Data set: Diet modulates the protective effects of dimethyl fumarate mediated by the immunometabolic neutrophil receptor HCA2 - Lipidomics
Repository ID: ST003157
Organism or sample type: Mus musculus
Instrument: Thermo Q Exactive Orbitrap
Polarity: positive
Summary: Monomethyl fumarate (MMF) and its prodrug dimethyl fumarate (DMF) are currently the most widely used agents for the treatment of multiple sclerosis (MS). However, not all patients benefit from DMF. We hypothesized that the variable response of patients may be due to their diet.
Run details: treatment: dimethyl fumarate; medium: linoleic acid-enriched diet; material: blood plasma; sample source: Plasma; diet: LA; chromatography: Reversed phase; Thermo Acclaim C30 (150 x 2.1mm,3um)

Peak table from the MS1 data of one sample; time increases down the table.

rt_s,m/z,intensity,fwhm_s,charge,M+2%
71,796.470,1.2e7,12,-,-
71,840.494,7.9e6,14,-,-
72,848.507,1.3e7,8,2,-
72,751.942,1.3e7,9,2,-
72,826.995,1.3e7,11,-,-
72,773.955,1.1e7,12,-,-
72,729.928,8.8e6,14,-,-
72,528.325,8.7e6,5,-,-
72,871.021,8.0e6,15,-,-
72,892.533,6.7e6,19,2,-
72,606.365,6.6e6,20,2,-
72,795.968,6.4e6,20,-,-
72,584.352,5.8e6,17,-,-
72,915.046,5.2e6,4,-,-
72,1194.695,4.9e6,17,-,-
72,1238.721,4.4e6,20,-,-
72,1150.669,4.2e6,20,-,-
72,721.414,3.6e6,12,-,-
72,868.503,2.9e6,20,-,-
74,726.894,1.4e7,13,-,-
74,806.959,1.3e7,9,2,-
74,740.921,1.3e7,11,2,-
74,696.894,1.3e7,11,2,-
74,836.960,1.2e7,13,-,-
74,814.946,9.6e6,13,2,-
74,763.435,9.3e6,13,2,-
74,543.984,9.3e6,13,3,-
74,719.408,8.9e6,12,2,-
74,784.947,8.8e6,12,2,-
74,828.973,8.4e6,13,2,-
74,704.881,8.0e6,11,2,-
74,858.971,7.5e6,11,2,-
74,481.258,7.5e6,11,-,-
74,525.283,7.3e6,8,-,-
74,437.232,6.8e6,8,-,-
74,529.308,6.4e6,11,-,-
74,850.984,5.4e6,12,2,-
74,710.394,4.0e6,11,-,-
74,549.308,3.7e6,11,-,-
74,653.371,3.2e6,17,-,-
74,613.335,3.1e6,8,-,-
74,393.206,2.9e6,11,-,-
74,917.023,2.3e6,14,-,-
76,792.932,1.3e7,13,2,-
76,748.907,1.2e7,13,2,-
76,693.333,1.2e7,9,-,-
76,993.526,1.1e7,6,-,-
76,770.920,1.1e7,13,2,-
76,913.462,1.1e7,9,2,-
76,619.306,9.2e6,13,2,-
76,1479.779,8.0e6,9,1,-
76,963.526,7.7e6,11,2,-
76,986.042,6.9e6,9,-,-
76,588.010,6.8e6,11,-,-
76,1435.753,6.2e6,11,1,-
76,682.868,6.1e6,13,-,-
76,630.855,5.4e6,11,-,-
76,829.433,4.0e6,14,-,-
76,1639.907,4.0e6,13,-,-
76,872.997,3.9e6,17,-,-
76,617.360,3.1e6,8,-,-
77,611.320,1.3e7,9,2,-
77,715.346,1.3e7,9,2,-
77,1375.754,1.2e7,13,1,-
77,1287.701,1.1e7,13,1,-
77,1243.677,1.1e7,13,1,-
77,1391.730,1.1e7,9,-,-
77,1463.806,1.0e7,13,1,41
77,1199.650,1.0e7,13,1,-
77,1419.781,1.0e7,11,1,-
77,1259.650,9.3e6,11,-,-
77,1303.675,8.6e6,13,1,-
77,1347.703,8.6e6,11,1,-
77,674.882,8.3e6,13,-,-
77,589.306,8.3e6,8,-,-
77,1111.600,7.8e6,13,-,-
77,1215.625,7.5e6,9,1,-
77,671.318,7.2e6,11,-,-
77,1171.598,6.3e6,9,1,-
77,936.477,6.2e6,14,-,-
77,1551.858,5.8e6,16,1,-
77,1507.832,5.2e6,16,1,-
77,881.486,4.8e6,16,-,-
77,741.385,4.7e6,16,-,-
77,1067.572,4.0e6,14,-,-
77,1595.881,4.0e6,16,1,-
77,567.294,4.0e6,11,-,-
77,638.843,3.9e6,11,-,-
77,1567.831,3.7e6,9,1,-
77,534.633,2.3e6,15,-,-
80,1155.624,8.6e6,13,1,-
80,660.856,4.7e6,13,-,-
85,315.078,8.7e6,14,-,-
85,337.059,4.5e6,9,-,-
85,353.024,4.1e6,9,-,-
85,513.160,3.7e6,12,-,-
85,267.114,3.3e6,9,-,-
85,513.317,1.9e6,9,-,-
88,331.043,6.8e6,12,-,-
88,293.096,5.5e6,13,-,-
88,403.146,1.6e6,9,-,-
88,302.017,1.2e6,29,-,-
88,439.123,7.8e5,11,-,-
91,443.237,2.8e6,11,1,-
91,346.007,1.5e6,24,-,-
91,398.191,1.5e6,8,-,-
91,623.132,1.4e6,8,-,-
91,607.158,1.3e6,8,-,-
91,369.261,9.0e5,10,-,-
91,561.274,6.8e5,11,-,-
91,864.547,6.3e5,11,2,-
91,842.533,5.7e5,16,-,-
91,776.494,5.1e5,14,-,-
94,504.168,7.7e6,10,-,-
94,490.194,7.5e6,11,1,69
94,427.264,6.6e6,14,1,-
94,495.149,3.2e6,11,-,-
94,506.165,2.6e6,10,-,-
94,497.146,2.0e6,11,1,-
94,779.333,1.7e6,10,-,-
94,412.243,1.6e6,10,-,-
94,513.120,1.3e6,8,1,-
94,321.240,1.2e6,8,-,-
94,467.270,9.3e5,8,1,-
94,533.122,8.1e5,14,-,-
94,250.176,7.0e5,8,-,-
94,798.508,6.1e5,11,2,-
94,820.521,5.8e5,12,2,-
94,279.092,5.7e5,8,-,-
94,429.181,5.0e5,11,-,-
94,771.481,4.4e5,18,-,-
94,815.309,4.2e5,11,-,-
94,549.096,3.9e5,7,-,-
94,350.147,2.2e5,8,-,-
96,501.286,2.2e6,11,-,-
96,512.332,2.0e6,11,1,-
96,353.227,1.5e6,14,1,-
96,389.154,9.4e5,11,-,-
96,531.126,7.7e5,14,-,-
96,536.331,6.6e5,21,-,-
96,843.539,6.3e5,11,-,-
96,526.170,6.1e5,11,1,97
96,302.148,6.1e5,11,-,-
96,534.314,5.0e5,8,-,-
96,705.297,4.3e5,11,-,-
96,349.015,3.9e5,18,-,-
96,667.096,3.8e5,14,-,-
96,699.161,3.3e5,8,-,-
96,485.164,2.8e5,8,-,-
96,558.313,2.0e5,8,-,-
98,603.125,1.7e6,11,1,98
98,289.105,1.1e6,12,1,-
98,871.335,7.0e5,12,1,89
98,405.128,6.5e5,8,-,-
98,335.147,5.3e5,8,-,-
98,552.326,4.8e5,8,-,-
98,591.145,4.2e5,9,-,-
98,317.054,3.3e5,24,-,-
98,639.102,3.2e5,9,-,-
98,704.041,3.2e5,36,1,-
98,741.993,2.2e5,11,-,-
99,582.196,5.4e6,11,1,89
99,587.151,1.0e6,13,1,90
99,620.169,6.4e5,15,-,-
99,316.163,6.3e5,9,-,-
99,471.264,5.5e5,9,-,-
99,607.120,5.1e5,11,-,-
99,618.173,4.8e5,15,-,-
99,264.194,4.5e5,8,-,-
99,301.096,4.5e5,7,-,-
99,625.126,4.2e5,14,-,-
99,518.320,3.2e5,8,-,-
99,349.139,2.7e5,7,-,-
99,711.064,2.4e5,11,-,-
102,586.190,1.6e6,13,1,-
102,538.347,1.5e6,12,1,-
102,797.300,4.5e5,10,-,-
102,734.385,4.2e5,11,1,-
102,611.313,3.9e5,9,-,-
102,769.444,3.1e5,23,-,-
102,720.008,2.6e5,34,-,-
102,584.330,2.6e5,20,-,-
102,453.164,2.1e5,7,-,-
104,344.277,5.7e6,11,1,-
104,425.227,1.7e6,11,1,-
104,761.323,9.5e5,13,1,47
104,753.471,7.6e5,23,-,-
104,756.367,4.3e5,14,-,-
104,877.555,2.9e5,20,-,-
104,695.127,2.9e5,12,-,-
104,368.277,2.8e5,14,-,-
104,303.120,2.6e5,8,-,-
104,777.296,2.4e5,9,-,-
104,537.335,2.4e5,18,-,-
104,653.455,2.3e5,14,-,-
105,379.128,2.6e6,11,1,-
105,409.253,1.9e6,11,1,-
105,856.043,4.0e5,11,2,-
105,366.125,4.0e5,7,-,-
105,712.172,3.1e5,10,-,-
